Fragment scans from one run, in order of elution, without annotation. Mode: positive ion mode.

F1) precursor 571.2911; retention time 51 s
mz|int [%]
481.2105|26
455.2385|52
419.2259|25
394.1873|27
393.2062|24
376.2052|36
370.1948|45
369.1754|24
367.1933|24
339.1965|60
322.1646|65
322.1277|38
321.1820|100
304.8234|31
281.1391|33
279.1389|33
279.1158|45
278.1461|24
267.1223|23
264.1319|59
254.1441|59
254.1233|33
252.1179|50
241.1145|30
237.0835|41
171.1102|45
151.0717|57
136.0660|31

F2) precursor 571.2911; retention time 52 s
mz|int [%]
420.2166|18
382.9824|25
376.1850|16
375.1863|20
370.1877|38
368.1925|35
367.1986|24
349.1808|27
339.1951|100
323.1707|20
322.1770|20
316.1481|20
308.1819|14
304.1593|26
296.1491|60
281.1368|19
278.1528|18
255.1379|23
226.0974|14
223.0931|20
221.0560|17
219.1056|24
195.0639|18
182.0376|17
167.0807|47
111.0434|22
108.0402|32
89.0565|28

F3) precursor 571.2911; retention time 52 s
mz|int [%]
483.2327|22
455.2311|34
448.2206|34
413.1863|16
412.1905|24
393.1934|33
370.1847|26
368.1856|25
367.1955|43
353.1761|23
352.1697|38
349.1879|30
340.1944|22
339.1972|100
322.1655|52
305.1693|25
296.1602|89
293.1462|16
254.1410|31
250.1467|22
238.0888|28
236.1448|23
197.0974|20
179.0794|19
152.0894|30
125.0688|61
111.0430|25
82.0261|31

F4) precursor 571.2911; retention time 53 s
mz|int [%]
527.2662|28
492.2284|38
456.2338|29
366.1839|93
352.1779|48
350.1674|66
349.1715|40
344.1558|37
340.1942|88
339.1928|41
322.1783|67
305.1550|54
297.1507|44
296.1516|100
282.1336|34
281.1414|30
267.1321|59
264.1292|55
260.1255|30
258.0646|85
254.1345|60
249.0256|56
236.1311|85
196.0844|26
183.0699|33
153.0966|40
95.0122|51
84.0425|56

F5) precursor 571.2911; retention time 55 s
mz|int [%]
456.2486|21
455.2532|71
438.2334|25
437.2261|55
393.2800|100
375.1997|34
373.8481|42
370.1946|47
339.1952|70
335.1660|78
324.1599|56
321.1850|53
304.1588|95
296.1386|59
293.1998|34
289.1403|32
267.1204|22
263.0940|82
261.1152|35
242.1068|24
236.1326|42
225.1331|23
223.0965|24
211.1050|67
207.1147|24
176.0867|41
138.0701|48
106.0230|41

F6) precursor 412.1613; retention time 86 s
mz|int [%]
216.0410|4
200.0822|4
182.0481|35
167.0215|8
165.0211|16
149.9965|9
146.0755|4
146.0398|4
135.0468|11
134.0445|100
130.0695|3
125.0033|4
120.0414|4
114.0280|3
109.0507|9
109.0239|3
108.0441|4
107.0332|28
91.0509|3
88.0255|3
85.0272|5
81.0665|5
80.0211|4
71.0087|4
67.0554|4
67.0315|4

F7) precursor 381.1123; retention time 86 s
mz|int [%]
201.0613|3
131.0792|5
128.0552|4
104.9813|6
90.0350|17
90.0155|23
89.0332|4
89.0226|15
88.0209|100
61.0109|5
60.0477|4
56.0476|25
55.0387|6

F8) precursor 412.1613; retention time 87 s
mz|int [%]
376.7629|9
218.0445|7
186.0686|7
182.0477|66
181.8603|5
167.0226|26
165.0223|19
157.0584|5
149.9988|17
148.0730|6
141.0598|6
140.0227|8
136.0381|8
135.0510|8
134.0443|100
131.0601|9
115.9570|5
109.0481|6
108.0377|8
107.0330|19
80.0583|8
74.0054|5
71.0107|13
70.0350|8
67.0511|13
65.0349|7
57.0313|6
55.0163|8

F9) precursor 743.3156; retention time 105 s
mz|int [%]
395.1267|6
394.1233|10
394.0966|5
377.1133|13
376.0872|10
367.1109|27
366.1039|84
351.1142|5
351.0493|13
350.1030|6
349.0947|12
348.0963|57
338.1081|7
337.0835|14
324.0935|5
323.0813|16
322.0779|33
321.0681|24
320.1086|5
320.0691|6
311.0608|29
295.0714|22
294.0809|34
293.0541|100
265.0560|6
152.1032|11
86.0963|8
72.0823|7

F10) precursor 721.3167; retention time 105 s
mz|int [%]
366.1076|4
312.0691|10
311.0642|49
294.0560|16
293.0561|100
265.0579|14
237.0659|3
141.1006|8
112.1096|4
86.0958|17
84.0427|3
56.0485|4

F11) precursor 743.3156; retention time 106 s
mz|int [%]
376.0891|9
367.1031|19
366.1075|76
351.1001|13
351.0545|15
350.1082|15
349.0977|23
348.1005|70
337.0729|22
336.0580|14
334.0443|9
333.0455|18
330.0757|12
322.1197|10
322.0810|28
321.0768|23
312.0697|16
311.0684|21
295.0698|32
294.0780|28
294.0540|26
293.0533|100
289.0609|18
278.0883|8
265.0583|9
238.0532|8
119.0276|9
56.0471|10

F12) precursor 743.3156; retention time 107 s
mz|int [%]
377.1317|9
376.0848|13
367.1181|14
367.1004|22
366.1035|92
351.1065|16
351.0451|11
350.1076|9
348.0954|42
334.0393|11
333.0733|11
333.0468|33
324.0866|12
323.1069|12
322.0776|28
321.0733|19
312.0609|9
311.0625|46
296.0702|13
294.0743|18
293.0538|100
289.0549|15
270.0858|11
267.0742|12
237.0652|16
152.1014|13
118.0821|10
86.0933|13

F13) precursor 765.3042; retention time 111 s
mz|int [%]
553.1596|25
534.1415|25
508.1578|17
505.1534|19
493.1339|17
491.1512|59
473.1358|24
467.1480|20
452.0992|52
449.1118|20
447.1419|18
429.1439|36
419.1631|27
406.0941|19
401.1176|29
390.1044|100
390.0600|22
389.0833|18
372.0900|43
371.1235|16
364.0918|18
363.0824|21
363.0679|19
361.0645|26
325.0745|23
302.0933|41
267.0714|21
86.0982|21

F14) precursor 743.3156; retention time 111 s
mz|int [%]
394.1370|4
394.1053|4
376.1055|5
367.1056|6
366.1034|40
351.0872|5
350.1202|5
349.1024|6
348.0917|51
337.0800|13
323.0859|5
322.0791|29
321.0739|10
311.0592|18
306.0849|4
296.0680|6
295.0983|4
295.0677|19
294.0565|21
293.0547|100
267.0710|14
266.0547|6
265.0559|4
251.1463|6
237.0601|6
142.0407|4
130.0802|5
86.0926|4

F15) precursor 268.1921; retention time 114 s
mz|int [%]
182.0912|8
169.0869|10
168.0801|56
167.0717|100
166.0597|11
154.0623|8
144.0747|9
142.0694|8
141.0667|17
140.0471|10
139.0540|12
129.0683|8
128.0605|22
119.0650|10
118.0643|45
117.0554|34
115.0520|16
108.0604|9
107.0608|50
106.0663|11
93.0559|18
92.0517|17
91.0528|59
80.0492|47
77.0374|47
66.0453|46
65.0375|28
53.0372|12

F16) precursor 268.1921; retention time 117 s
mz|int [%]
183.0701|21
182.0668|14
169.0571|12
168.0621|59
167.0541|100
166.0455|17
154.0449|8
140.0467|11
140.0361|13
139.0383|17
129.0567|18
129.0328|11
119.0535|13
118.0536|43
117.0447|16
115.0402|12
107.0498|16
106.0509|10
105.0414|8
93.0462|18
91.0436|23
80.0392|45
79.0403|13
77.0289|34
67.0432|9
66.0386|19
65.0309|25
51.0157|10

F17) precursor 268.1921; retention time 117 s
mz|int [%]
183.0893|33
182.0847|34
169.0813|27
168.0789|38
167.0715|100
166.0646|43
156.0789|16
155.0642|11
154.0611|15
142.0746|14
139.0549|26
129.0651|14
128.0597|38
119.0744|12
118.0633|61
116.0491|27
115.0539|11
107.0765|13
107.0564|30
106.0648|13
92.0548|14
91.0553|16
90.0394|14
80.0481|71
77.0370|98
66.0447|54
65.0373|37
51.0219|24

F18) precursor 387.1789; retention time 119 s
mz|int [%]
106.0607|10
105.0580|100
103.0419|30
91.0444|8
79.0454|55
77.0300|58
51.0161|3

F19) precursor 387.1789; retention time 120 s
mz|int [%]
106.0606|9
105.0584|100
103.0427|26
93.0572|3
91.0442|9
80.0480|3
79.0457|42
77.0300|62
53.0335|3
51.0169|5

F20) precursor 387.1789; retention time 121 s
mz|int [%]
106.0596|10
105.0579|100
103.0428|24
91.0453|6
80.0500|8
79.0456|37
77.0306|46

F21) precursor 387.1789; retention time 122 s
mz|int [%]
106.0616|4
105.0580|100
103.0433|22
91.0421|5
79.0449|54
77.0302|41
57.0268|3
51.0166|6

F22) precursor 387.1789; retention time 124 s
mz|int [%]
106.0917|16
105.0878|100
103.0721|15
79.0677|48
77.0517|41
51.0309|6

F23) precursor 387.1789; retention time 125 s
mz|int [%]
106.0907|5
105.0880|100
104.0766|4
103.0710|20
91.0686|4
79.0671|55
77.0515|35
53.0462|4

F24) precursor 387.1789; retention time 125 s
mz|int [%]
106.0916|17
105.0891|100
103.0726|27
99.0593|4
91.0682|7
79.0682|46
78.0556|3
77.0521|70

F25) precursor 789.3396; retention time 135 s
mz|int [%]
550.2021|6
549.1937|18
504.1501|6
501.1521|5
408.0709|14
406.1044|9
390.0986|7
363.0800|6
362.0709|20
361.0567|19
358.1380|6
351.0566|6
333.0468|33
307.0706|7
265.1476|7
253.0728|7
240.1382|16
239.1359|100
193.0897|31
182.1116|40
160.1323|10
158.1138|12
141.1011|6
130.0849|9
114.0903|8
86.0972|28
84.0423|12
55.0522|7

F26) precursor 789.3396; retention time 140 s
mz|int [%]
588.2543|35
558.1972|100
557.1888|99
532.2247|42
531.2365|37
531.2084|57
506.2121|50
505.2111|47
445.1315|55
427.1343|57
390.1068|50
350.0689|55
345.1111|57
333.0626|63
333.0423|84
319.0761|55
319.0592|72
290.0601|51
289.1342|35
265.1463|60
226.0919|36
174.0477|65
133.0914|47
130.0599|46
112.1132|45
95.0499|72
62.0602|40
57.0671|89

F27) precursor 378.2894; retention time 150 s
mz|int [%]
195.0904|18
185.0996|9
184.0974|83
183.0936|14
169.0848|10
168.0793|42
167.0713|100
166.0632|5
157.0881|4
120.0652|4
119.0592|12
118.0521|7
107.0598|27
93.0573|23
92.0481|5
81.0569|7
80.0463|6
65.0383|6
56.0559|4
55.0531|39

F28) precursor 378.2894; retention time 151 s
mz|int [%]
210.0132|5
196.0114|4
195.0099|10
185.0227|6
184.0233|50
183.0180|9
169.0093|8
168.0078|36
167.0022|100
158.0260|4
141.0115|4
119.0094|3
116.9911|4
108.0200|6
107.0161|29
93.0188|19
92.0119|14
80.0143|3
66.0163|3
65.0116|8
56.0314|3
55.0305|45

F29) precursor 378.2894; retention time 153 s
mz|int [%]
237.1622|5
210.1391|9
208.1422|5
196.1320|5
195.1318|17
185.1359|4
184.1335|47
183.1267|14
169.1167|14
168.1120|61
167.1055|100
166.0973|15
157.1174|5
156.1066|6
120.0986|4
119.0826|12
108.0899|6
107.0810|11
93.0733|27
92.0670|13
83.1029|8
81.0727|6
80.0615|6
70.0780|5
69.0592|4
66.0558|4
56.0599|10
55.0648|47

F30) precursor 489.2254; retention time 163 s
mz|int [%]
106.0292|9
105.0275|100
103.0126|4
91.0161|6
79.0222|16
77.0070|11

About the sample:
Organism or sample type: Antarctic bacteria
Acquired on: Agilent QTOF
Medium: ISP4
Study: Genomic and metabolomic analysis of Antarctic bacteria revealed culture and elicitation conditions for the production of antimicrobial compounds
